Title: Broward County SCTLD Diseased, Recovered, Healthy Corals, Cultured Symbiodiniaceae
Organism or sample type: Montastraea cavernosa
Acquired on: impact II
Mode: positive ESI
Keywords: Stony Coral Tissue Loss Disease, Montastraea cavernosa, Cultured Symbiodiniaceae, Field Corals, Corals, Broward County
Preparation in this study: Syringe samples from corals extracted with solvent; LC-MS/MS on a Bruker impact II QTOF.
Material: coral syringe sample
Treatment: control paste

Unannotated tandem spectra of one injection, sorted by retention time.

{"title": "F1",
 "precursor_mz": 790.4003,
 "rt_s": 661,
 "Mz": [331.131, 387.193, 404.219, 773.379],
 "y": [58, 100, 11, 3]}

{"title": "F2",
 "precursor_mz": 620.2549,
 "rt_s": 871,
 "Mz": [86.096, 124.999, 181.026, 240.100, 393.971, 540.005, 620.257],
 "y": [49, 47, 62, 82, 20, 31, 100]}

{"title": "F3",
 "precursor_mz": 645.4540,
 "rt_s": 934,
 "Mz": [86.096, 104.106, 132.102],
 "y": [4, 100, 23]}

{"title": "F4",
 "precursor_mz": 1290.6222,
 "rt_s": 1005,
 "Mz": [637.304, 654.332, 1273.600, 1290.627],
 "y": [100, 24, 7, 32]}

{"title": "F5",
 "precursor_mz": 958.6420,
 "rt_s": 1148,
 "Mz": [215.144, 223.052, 271.206, 279.114, 335.177, 453.124, 509.186, 565.247, 621.309, 958.644],
 "y": [6, 8, 15, 19, 18, 9, 33, 9, 100, 9]}

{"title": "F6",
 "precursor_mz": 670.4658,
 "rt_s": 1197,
 "Mz": [83.049, 105.069, 129.054, 625.410, 670.468],
 "y": [3, 100, 10, 12, 26]}

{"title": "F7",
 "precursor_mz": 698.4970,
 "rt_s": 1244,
 "Mz": [83.048, 105.069, 129.054, 698.497],
 "y": [5, 100, 14, 49]}
